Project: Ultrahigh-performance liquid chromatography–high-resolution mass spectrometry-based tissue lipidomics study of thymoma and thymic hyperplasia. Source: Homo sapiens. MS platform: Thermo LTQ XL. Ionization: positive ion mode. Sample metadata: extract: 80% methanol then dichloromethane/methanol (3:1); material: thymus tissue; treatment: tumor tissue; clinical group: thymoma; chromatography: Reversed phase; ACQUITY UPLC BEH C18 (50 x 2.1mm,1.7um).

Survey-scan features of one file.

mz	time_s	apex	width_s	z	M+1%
724.455	466	2.9e4	11	-	-
724.441	466	2.9e4	14	-	-
724.619	466	2.8e4	7	-	-
837.600	466	2.6e4	8	-	-
202.653	466	2.1e4	22	-	-
810.493	466	1.9e4	13	-	-
724.634	466	1.8e4	13	-	-
966.363	466	1.7e4	4	-	-
750.503	466	1.7e4	11	-	-
810.703	466	1.6e4	12	-	-
810.723	466	1.4e4	14	-	-
618.471	466	1.4e4	8	-	-
822.625	467	4.7e4	32	1	30
810.541	467	3.0e4	19	-	-
810.502	467	2.2e4	15	-	-
810.520	467	2.2e4	11	-	-
810.486	467	1.8e4	12	-	-
181.385	467	1.4e4	12	-	-
810.566	468	7.6e4	17	-	-
810.641	468	6.2e4	22	-	-
904.616	468	3.2e4	8	-	-
181.134	468	2.8e4	15	-	-
680.502	468	2.7e4	11	-	-
810.684	468	2.3e4	16	-	-
834.648	468	2.3e4	12	-	-
680.512	468	2.1e4	7	-	-
114.066	468	1.1e4	23	-	-
810.673	468	3.1e4	16	-	-
706.515	468	2.3e4	14	-	-
200.010	468	1.5e4	7	-	-
495.231	468	1.5e4	10	-	-
137.045	468	1.5e4	13	-	-
840.496	468	1.1e4	10	-	-
793.557	469	9.8e4	19	-	-
200.007	469	3.3e4	5	-	-
728.539	469	2.5e4	11	-	-
724.644	469	1.9e4	7	-	-
724.657	469	1.6e4	12	-	-
627.510	469	1.6e4	8	-	-
724.407	469	1.5e4	11	-	-
784.526	469	1.5e4	15	-	-
724.684	469	1.1e4	7	-	-
724.577	470	5.2e4	14	1	39
780.590	470	3.8e4	15	-	-
810.659	470	3.1e4	5	-	-
724.607	470	3.0e4	14	1	44
1046.791	470	2.9e4	14	-	-
174.160	470	2.5e4	16	-	-
800.018	470	1.9e4	4	-	-
725.454	470	1.6e4	4	-	-
304.300	470	1.5e4	26	-	-
338.332	470	1.4e4	26	-	-
764.573	470	1.4e4	10	1	65
198.208	470	1.2e4	28	-	-
187.638	470	1.2e4	15	-	-
725.565	471	4.4e4	9	-	-
750.523	471	3.9e4	15	-	-
811.645	471	2.7e4	24	-	-
836.589	471	2.1e4	15	-	-
607.378	471	1.9e4	11	1	60
836.651	471	1.8e4	20	-	-
811.546	471	1.4e4	11	-	-
844.619	472	2.7e4	14	1	66
724.580	472	2.4e4	11	-	-
618.484	472	1.4e4	16	-	-
241.596	472	1.2e4	12	-	-
315.553	472	1.2e4	12	-	-
930.604	473	7.0e4	13	1	50
429.502	473	2.0e4	15	-	-
771.562	473	1.7e4	13	-	-
794.676	473	1.4e4	19	-	-
811.648	473	1.3e4	10	-	-
601.489	473	1.3e4	19	-	-
887.563	473	1.2e4	19	-	-
811.630	474	3.4e4	12	-	-
889.578	474	1.8e4	18	-	-
752.569	474	1.7e4	5	-	-
660.547	474	1.2e4	10	-	-
836.579	475	1.8e4	17	-	-
966.374	475	1.7e4	15	-	-
750.489	475	1.3e4	12	-	-
100.736	476	6.0e4	7	-	-
768.533	476	2.0e4	12	-	-
1047.794	476	1.6e4	17	-	-
228.196	476	1.4e4	17	-	-
658.541	476	9.0e4	12	1	42
338.342	476	4.1e4	17	-	-
750.576	476	4.0e4	17	1	36
116.070	476	3.2e4	13	-	-
768.519	476	1.7e4	10	-	-
744.626	476	1.1e4	9	-	-
858.598	476	1.1e4	14	-	-
794.639	477	4.0e4	13	1	51
784.624	477	3.6e4	19	-	-
750.512	477	2.7e4	12	-	-
744.556	477	2.6e4	5	-	-
881.592	477	2.1e4	17	-	-
794.657	477	1.9e4	13	1	54
811.569	477	1.8e4	11	-	-
795.568	477	1.7e4	6	-	-
551.302	477	1.6e4	18	-	-
724.594	477	1.5e4	10	-	-
551.309	477	1.4e4	10	-	-
794.683	477	1.4e4	8	-	-
732.535	477	1.4e4	6	-	-
806.604	477	1.3e4	10	-	-
730.537	477	1.2e4	8	-	-
816.583	477	1.2e4	8	-	-
102.091	478	6.9e4	54	-	-
780.553	478	2.8e4	15	1	54
912.646	478	2.1e4	12	1	52
719.605	478	1.7e4	8	-	-
198.129	479	4.4e4	9	-	-
811.579	479	1.7e4	9	-	-
406.329	479	1.5e4	10	-	-
184.170	479	1.2e4	44	-	-
116.143	479	1.2e4	10	-	-
764.618	479	1.1e4	7	-	-
429.405	480	1.0e5	10	1	23
724.498	480	3.5e4	4	-	-
768.635	480	2.0e4	9	-	-
794.548	480	1.5e4	23	-	-
382.331	480	1.5e4	41	-	-
784.660	480	1.1e4	6	-	-
818.567	481	3.0e4	11	1	47
538.561	481	1.9e4	6	-	-
358.368	481	1.1e4	21	-	-
583.577	482	1.0e5	6	1	41
560.500	482	7.6e4	7	1	36
576.474	482	4.6e4	6	1	23
921.858	482	4.5e4	7	1	52
539.536	482	2.4e4	9	-	-
888.564	482	1.7e4	11	-	-
943.841	482	1.4e4	4	-	-
1113.986	482	1.3e4	4	-	-
134.631	482	1.2e4	6	-	-
770.589	484	6.9e4	7	-	-
704.561	484	5.6e4	6	-	-
750.597	484	3.1e4	7	1	43
674.512	484	1.9e4	13	-	-
756.551	484	7.0e4	10	1	45
744.605	485	3.1e4	4	-	-
846.634	486	3.4e4	9	1	64
736.539	486	2.6e4	9	-	-
1117.912	486	1.3e4	5	-	-
734.484	487	9.5e4	10	1	49
735.506	487	6.8e4	10	1	32
734.336	487	3.2e4	10	1	57
906.588	487	3.0e4	12	-	-
736.890	487	2.6e4	12	-	-
850.537	487	2.6e4	11	-	-
734.876	487	2.1e4	8	2	100
734.998	487	2.0e4	10	3	90
735.008	487	1.8e4	7	3	99
773.528	487	1.6e4	10	-	-
734.159	487	1.2e4	5	-	-
320.976	487	1.1e4	10	-	-
734.493	488	8.4e4	13	1	49
794.570	488	5.5e4	11	1	58
734.442	488	5.0e4	10	3	71
750.560	488	4.1e4	8	-	-
735.439	488	3.7e4	10	-	-
734.321	488	2.9e4	10	2	85
734.802	488	2.8e4	11	2	69
734.900	488	2.1e4	9	2	93
734.253	488	2.0e4	5	-	-
734.270	488	1.7e4	8	-	-
745.558	488	1.3e4	8	-	-
799.603	489	5.7e4	42	1	41
163.129	489	4.5e4	7	-	-
735.659	489	4.3e4	12	-	-
183.896	489	3.7e4	14	-	-
735.419	489	3.0e4	8	-	-
183.770	489	2.8e4	10	-	-
734.284	489	2.6e4	10	2	139
734.953	489	2.1e4	4	3	130
727.552	489	2.1e4	11	-	-
734.915	489	2.1e4	11	3	86
735.224	489	2.1e4	7	-	-
734.939	489	2.0e4	10	3	76
734.976	489	1.7e4	10	3	116
728.825	489	1.6e4	10	-	-
734.215	489	1.5e4	8	-	-
1142.295	489	1.5e4	7	-	-
735.030	489	1.4e4	7	3	124
183.645	490	8.4e4	14	-	-
735.626	490	8.1e4	11	-	-
735.464	490	5.1e4	8	-	-
163.240	490	4.6e4	6	-	-
772.523	490	4.1e4	9	-	-
734.835	490	2.8e4	7	2	66
734.856	490	2.8e4	11	2	81
800.000	490	2.7e4	9	-	-
734.303	490	2.6e4	8	2	121
781.592	490	2.5e4	15	-	-
733.568	490	2.4e4	8	-	-
817.566	490	2.2e4	15	-	-
392.287	490	2.0e4	65	-	-
734.966	490	1.9e4	12	3	102
618.453	490	1.8e4	3	-	-
